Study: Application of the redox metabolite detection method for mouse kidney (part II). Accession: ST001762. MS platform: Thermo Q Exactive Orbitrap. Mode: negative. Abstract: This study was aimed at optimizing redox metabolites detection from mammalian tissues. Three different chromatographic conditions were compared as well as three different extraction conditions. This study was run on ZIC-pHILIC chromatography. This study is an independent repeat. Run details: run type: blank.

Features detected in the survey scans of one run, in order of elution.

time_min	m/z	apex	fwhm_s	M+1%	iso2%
5.53	237.091	1.2e5	6	-	-
5.53	239.129	1.1e5	7	-	-
5.53	74.991	1.1e5	106	-	-
5.53	154.015	1.0e5	19	-	-
5.53	313.143	9.8e4	12	-	-
5.53	114.020	8.3e4	16	-	-
5.53	229.108	8.3e4	13	-	-
5.53	86.025	8.2e4	6	-	-
5.53	253.086	7.8e4	4	-	-
5.53	137.967	7.4e4	6	-	-
5.53	196.065	7.2e4	12	-	-
5.53	107.050	7.2e4	24	-	-
5.53	366.035	7.2e4	6	-	-
5.53	201.040	6.7e4	13	-	-
5.53	267.143	6.4e4	7	-	-
5.53	361.127	6.3e4	6	-	-
5.53	236.105	6.0e4	4	-	-
5.53	280.207	5.8e4	6	-	-
5.56	80.965	1.9e5	164	-	-
5.56	116.959	1.4e5	184	-	-
5.56	187.108	1.0e5	46	-	-
5.56	400.184	1.0e5	14	-	-
5.56	99.009	9.3e4	10	-	-
5.56	298.130	8.5e4	6	-	-
5.56	221.182	7.7e4	7	-	-
5.56	144.067	7.7e4	9	-	-
5.56	212.093	7.4e4	6	-	-
5.56	380.141	6.5e4	13	-	-
5.56	236.096	6.3e4	19	-	-
5.56	109.041	6.0e4	15	-	-
5.58	239.103	9.3e4	5	-	-
5.58	234.106	8.4e4	4	-	-
5.58	116.080	7.8e4	16	-	-
5.58	181.087	6.9e4	7	-	-
5.58	187.134	6.2e4	7	-	-
5.58	183.139	5.8e4	7	-	-
5.61	212.075	1.0e5	90	-	-
5.61	151.076	8.0e4	28	-	-
5.61	214.072	6.8e4	6	-	-
5.61	234.158	6.5e4	12	-	-
5.63	125.900	1.7e5	7	-	-
5.63	353.200	9.5e4	19	-	-
5.63	197.166	8.6e4	6	-	-
5.63	131.071	7.3e4	13	-	-
5.63	248.080	7.0e4	4	-	-
5.63	267.143	6.9e4	4	-	-
5.63	160.062	6.5e4	7	-	-
5.63	223.076	6.5e4	3	-	-
5.63	175.061	6.2e4	18	-	-
5.63	199.061	5.9e4	13	-	-
5.63	297.280	5.8e4	4	-	-
5.66	283.256	8.4e4	4	-	-
5.68	125.900	1.9e5	7	-	-
5.68	203.056	7.3e4	9	-	-
5.68	144.992	7.0e4	22	-	-
5.68	145.087	6.4e4	19	-	-
5.71	166.023	1.0e5	46	-	-
5.71	265.163	7.1e4	6	-	-
5.73	167.054	4.3e5	21	-	-
5.73	309.174	1.4e5	23	-	-
5.73	165.997	8.6e4	9	-	-
5.73	257.103	5.8e4	28	-	-
5.73	125.097	5.8e4	18	-	-
5.76	176.843	8.6e4	69	-	-
5.76	202.080	7.8e4	15	-	-
5.76	196.061	5.9e4	25	-	-
5.80	105.056	1.2e5	24	-	-
5.80	184.961	1.1e5	10	-	-
5.80	149.994	9.3e4	68	-	-
5.80	217.072	9.2e4	38	-	-
5.80	843.349	6.7e4	15	-	-
5.80	180.840	6.7e4	19	-	-
5.80	216.096	6.0e4	9	-	-
5.83	166.047	4.4e5	7	-	-
5.83	454.317	1.0e5	3	-	-
5.83	92.022	9.8e4	28	-	-
5.83	178.843	8.7e4	15	-	-
5.83	159.030	8.5e4	15	-	-
5.83	213.077	8.2e4	6	-	-
5.83	189.040	7.2e4	44	-	-
5.83	213.149	6.1e4	24	-	-
5.83	285.134	6.0e4	9	-	-
5.83	251.040	5.9e4	5	-	-
5.85	197.155	7.0e4	19	-	-
5.85	110.025	5.9e4	6	-	-
5.88	165.997	9.7e4	7	-	-
5.88	431.030	7.7e4	6	-	-
5.88	193.123	7.2e4	27	-	-
5.88	241.119	7.1e4	3	-	-
5.88	158.912	6.3e4	24	-	-
5.88	256.119	6.3e4	4	-	-
5.90	178.095	8.6e4	43	-	-
5.90	181.087	8.0e4	10	-	-
5.90	211.145	6.9e4	6	-	-
5.90	337.906	6.2e4	6	-	-
5.90	307.264	5.9e4	7	-	-
5.90	163.040	5.8e4	9	-	-
5.93	239.060	2.3e5	146	-	-
5.93	273.076	1.4e5	47	-	-
5.93	136.863	8.9e4	19	-	-
5.93	199.134	8.9e4	50	-	-
5.93	490.411	8.0e4	9	-	-
5.93	298.156	7.7e4	35	-	-
5.93	843.347	7.3e4	15	-	-
5.93	268.070	6.2e4	7	-	-
5.93	112.040	5.9e4	12	-	-
5.93	311.114	5.9e4	10	-	-
5.95	125.900	2.3e5	9	-	-
5.95	366.035	8.3e4	4	-	-
5.95	245.103	7.8e4	10	-	-
5.95	280.621	7.8e4	10	-	-
5.95	183.139	7.8e4	21	-	-
5.95	225.796	6.6e4	6	-	-
5.95	94.983	6.4e4	7	-	-
5.95	241.108	6.1e4	10	-	-
5.98	166.061	4.5e5	60	-	-
5.98	166.064	1.9e5	29	-	-
5.98	155.091	7.9e4	19	-	-
5.98	267.098	6.3e4	7	-	-
5.98	202.080	5.9e4	10	-	-
6.00	141.075	7.7e4	12	-	-
6.00	239.103	6.6e4	4	-	-
6.00	233.191	6.2e4	4	-	-
6.00	197.118	5.9e4	12	-	-
6.03	79.957	4.2e5	29	-	-
6.03	459.327	2.4e5	84	-	-
6.03	96.960	7.7e4	63	-	-
6.03	208.043	7.4e4	24	-	-
6.03	213.149	7.0e4	18	-	-
6.03	198.077	6.5e4	22	-	-
6.03	465.304	6.1e4	21	-	-
6.05	131.071	9.5e4	24	-	-
6.05	211.145	7.3e4	9	-	-
6.05	253.086	6.2e4	4	-	-
6.07	125.900	2.2e5	9	-	-
6.07	337.205	7.7e4	4	-	-
6.07	213.015	5.7e4	9	-	-
6.10	285.271	8.5e4	24	-	-
6.10	116.080	7.4e4	12	-	-
6.10	145.087	7.1e4	24	-	-
6.10	151.076	7.1e4	18	-	-
6.10	173.118	7.0e4	6	-	-
6.10	297.280	6.2e4	7	-	-
6.10	284.114	6.2e4	4	-	-
6.10	93.019	5.8e4	9	-	-
6.12	169.135	9.8e4	46	-	-
6.12	180.034	9.7e4	47	-	-
6.12	211.134	9.0e4	66	-	-
6.12	207.012	8.3e4	10	-	-
6.12	140.986	8.3e4	58	-	-
6.12	190.080	6.5e4	7	-	-
6.12	312.011	6.2e4	7	-	-
6.12	197.166	6.0e4	10	-	-
6.15	311.295	9.1e4	59	31	-
6.15	98.967	7.3e4	37	-	-
6.17	127.076	1.3e5	139	-	-
6.17	280.621	6.7e4	4	-	-
6.20	166.066	9.1e4	18	-	-
6.20	327.180	8.2e4	21	-	-
6.20	182.009	7.0e4	16	-	-
6.20	181.087	6.7e4	15	-	-
6.22	136.863	1.1e5	10	-	-
6.22	165.997	9.1e4	13	-	-
6.22	186.115	7.1e4	37	-	-
6.22	184.961	7.0e4	15	-	-
6.25	166.047	4.3e5	21	-	-
6.25	280.236	1.5e5	102	-	-
6.25	201.113	1.3e5	224	-	-
6.25	460.330	8.6e4	102	-	-
6.25	197.082	7.6e4	15	-	-
6.25	190.080	6.9e4	9	-	-
6.27	111.045	8.6e4	10	-	-
6.27	149.061	6.2e4	22	-	-
6.27	166.070	6.2e4	9	-	-
6.27	843.349	6.1e4	6	-	-
6.30	103.999	2.7e5	229	-	-
6.30	191.129	1.5e5	10	-	-
6.30	212.835	8.1e4	43	-	-
6.30	280.621	8.0e4	6	-	-
6.30	211.145	7.5e4	10	-	-
6.30	160.911	7.4e4	13	-	-
6.32	79.957	4.0e5	19	-	-
6.32	214.833	9.3e4	68	-	-
6.32	237.091	8.9e4	6	-	-
6.32	186.077	8.1e4	22	-	-
6.32	257.103	7.1e4	6	-	-
6.32	298.130	7.0e4	3	-	-
6.32	224.013	6.8e4	21	-	-
6.32	227.165	6.6e4	3	-	-
6.32	212.093	6.3e4	13	-	-
6.35	125.900	2.8e5	9	-	-
6.35	150.002	9.9e4	47	-	-
6.35	146.046	8.0e4	31	-	-
6.35	213.015	7.1e4	7	-	-
6.35	159.103	6.2e4	12	-	-
6.37	172.142	1.2e5	71	-	-
6.37	352.144	1.1e5	29	7	-
6.37	125.061	8.3e4	74	-	-
6.37	236.105	5.9e4	4	-	-
6.39	309.280	1.0e5	22	-	-
